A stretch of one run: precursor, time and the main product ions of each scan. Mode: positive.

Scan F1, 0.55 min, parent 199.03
```
79.0026 [1863];
80.9359 [3654];
82.9119 [8363];
83.9824 [1247];
84.9742 [809];
85.9123 [1254];
92.9163 [4175];
94.9892 [5490];
96.0003 [1353];
96.9311 [8199];
99.9213 [2716];
106.9515 [4808];
109.0971 [1373];
110.9628 [4534];
113.9333 [2575];
120.9391 [4387];
124.0789 [696];
125.0302 [1667];
128.0326 [2699];
135.1118 [867];
139.0573 [851];
142.0803 [937];
156.0637 [1110];
156.9661 [756];
157.8985 [10000];
163.0150 [1675];
180.1800 [1271];
180.9698 [3517]
```

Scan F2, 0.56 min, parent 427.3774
```
129.0637 [2401];
138.9644 [538];
141.0247 [244];
251.1410 [321];
268.9714 [10000];
286.9793 [3892];
315.1943 [916];
321.9898 [433];
354.9323 [375];
373.2185 [267];
373.8127 [253];
409.0585 [433]
```

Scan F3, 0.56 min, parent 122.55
```
57.0833 [221];
87.9717 [2874];
95.0139 [4424];
102.0478 [10000];
103.9985 [4019];
104.9244 [1261]
```

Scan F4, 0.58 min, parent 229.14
```
108.9947 [359];
110.8530 [376];
128.9557 [3450];
141.0053 [398];
146.9592 [4070];
186.8947 [701];
187.9907 [1160];
193.0806 [863];
201.0412 [239];
211.0571 [10000]
```

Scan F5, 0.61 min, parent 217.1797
```
72.8975 [3215];
85.0165 [520];
111.0752 [1458];
117.0349 [295];
127.0765 [2988];
129.0709 [1470];
130.1424 [1942];
131.0352 [714];
133.0458 [495];
144.9182 [2932];
146.9653 [2003];
149.1975 [335];
155.0772 [5078];
157.0340 [3181];
159.9447 [257];
164.2081 [365];
170.9808 [3960];
172.0477 [604];
173.0013 [6235];
174.9990 [2800];
175.9245 [5469];
189.2312 [850];
190.2345 [1183];
198.9823 [10000];
200.2560 [432];
208.0465 [1230]
```

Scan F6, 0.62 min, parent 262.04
```
97.0345 [449];
106.9477 [467];
110.8586 [434];
116.0584 [416];
128.0355 [576];
141.1661 [556];
175.1969 [788];
179.1330 [1843];
185.0314 [2126];
201.0289 [744];
204.2494 [1497];
206.0579 [1396];
216.0823 [2264];
217.0833 [214];
218.0436 [689];
219.2391 [1307];
220.1426 [5610];
220.8899 [10000];
238.9825 [1139];
242.9512 [558];
244.1925 [1774]
```

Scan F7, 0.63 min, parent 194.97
```
89.1109 [431];
133.0029 [547];
134.8812 [1328];
135.8622 [217];
138.0352 [749];
151.0410 [218];
152.9860 [689];
153.8474 [10000];
163.0690 [314];
165.9648 [539];
166.9903 [558];
173.9396 [255];
176.0187 [287];
177.0104 [1168]
```

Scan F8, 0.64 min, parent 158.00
```
57.0256 [215];
59.9845 [239];
75.9059 [206];
88.0290 [323];
101.9717 [4988];
106.8775 [10000];
111.9929 [295];
113.9150 [434];
116.0380 [548];
139.1103 [223];
139.9503 [869];
140.9913 [537]
```

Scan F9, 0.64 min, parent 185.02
```
99.0267 [303];
101.9964 [382];
121.0361 [322];
123.0057 [448];
125.1608 [231];
138.8360 [384];
141.0730 [2908];
142.8541 [288];
143.8337 [10000];
149.0650 [1248];
153.0582 [378];
157.1660 [618];
157.9702 [593];
166.9632 [4836];
168.0303 [1346];
176.2040 [200]
```

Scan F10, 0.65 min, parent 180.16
```
87.9287 [3049];
89.8769 [1218];
98.1101 [1429];
108.9698 [1223];
110.0342 [460];
112.1188 [544];
120.0000 [701];
122.0206 [3657];
124.0449 [1671];
134.0305 [453];
137.8747 [4480];
138.8511 [7261];
141.8562 [618];
152.1479 [5840];
162.1217 [10000];
162.9616 [6401];
164.7958 [580];
175.1254 [804]
```

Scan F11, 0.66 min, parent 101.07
```
56.0133 [885];
56.9587 [257];
58.9333 [7578];
72.0705 [1423];
72.9108 [4753];
83.0086 [10000];
83.9379 [3652]
```

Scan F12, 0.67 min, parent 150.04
```
96.9595 [248];
109.0244 [565];
131.9136 [9019];
132.9657 [681];
138.1397 [10000];
147.0900 [314]
```

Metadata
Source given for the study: sea water
Acquired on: TSQ Vantage (Thermo Scientific)
Sample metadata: method: reverse phase LC, TSQ Vantage SRM, ESI; setting: coastal bay, surface water; material: surface seawater
Study: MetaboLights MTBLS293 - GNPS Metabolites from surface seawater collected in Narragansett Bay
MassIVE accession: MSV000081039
